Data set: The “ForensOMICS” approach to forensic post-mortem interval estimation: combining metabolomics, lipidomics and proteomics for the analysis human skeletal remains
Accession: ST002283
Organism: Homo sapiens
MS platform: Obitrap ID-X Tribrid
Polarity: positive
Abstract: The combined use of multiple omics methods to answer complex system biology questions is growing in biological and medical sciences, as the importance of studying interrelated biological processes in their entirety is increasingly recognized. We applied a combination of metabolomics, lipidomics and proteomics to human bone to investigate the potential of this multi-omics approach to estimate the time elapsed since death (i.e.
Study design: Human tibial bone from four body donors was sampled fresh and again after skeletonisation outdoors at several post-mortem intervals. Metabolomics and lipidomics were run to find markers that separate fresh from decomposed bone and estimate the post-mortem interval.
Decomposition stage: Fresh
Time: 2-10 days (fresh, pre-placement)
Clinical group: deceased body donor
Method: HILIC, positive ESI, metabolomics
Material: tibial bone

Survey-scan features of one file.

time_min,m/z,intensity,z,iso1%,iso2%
3.66,524.3700,2.7e5,1,25,-
3.66,299.1703,2.5e5,1,18,-
3.66,573.8480,2.1e5,1,21,-
3.66,548.7258,1.7e5,-,-,-
3.66,268.1281,1.7e5,-,-,-
3.66,226.0677,1.3e5,-,-,-
3.66,139.1224,1.2e5,-,-,-
3.66,577.3646,1.2e5,-,-,-
3.66,584.3544,1.1e5,-,-,-
3.66,511.8225,1.0e5,-,-,-
3.66,349.1474,1.0e5,-,-,-
3.66,126.0657,9.8e4,-,-,-
3.66,527.8426,9.1e4,-,-,-
3.66,337.1491,8.3e4,-,-,-
3.66,205.9613,8.1e4,-,-,-
3.66,479.2098,8.0e4,-,-,-
3.66,363.1630,6.5e4,-,-,-
3.66,395.1529,6.2e4,-,-,-
3.67,300.1543,2.8e5,1,13,-
3.67,326.3769,2.5e5,-,-,-
3.67,557.9129,2.4e5,-,-,-
3.67,475.3240,2.4e5,1,16,-
3.67,357.2236,2.2e5,-,-,-
3.67,563.7355,2.1e5,-,-,-
3.67,261.1299,1.9e5,-,-,-
3.67,113.1068,1.7e5,-,-,-
3.67,349.1824,1.7e5,-,-,-
3.67,393.2090,1.7e5,-,-,-
3.67,453.3425,1.5e5,-,-,-
3.67,305.1560,1.5e5,-,-,-
3.67,188.1274,1.5e5,-,-,-
3.67,437.2348,1.3e5,1,29,-
3.67,721.5043,1.3e5,-,-,-
3.67,553.7232,1.2e5,-,-,-
3.67,622.4392,1.2e5,-,-,-
3.67,225.1225,1.2e5,-,-,-
3.67,126.1020,1.1e5,-,-,-
3.67,628.3808,1.1e5,2,76,-
3.67,481.2604,1.1e5,-,-,-
3.67,511.3949,9.5e4,-,-,-
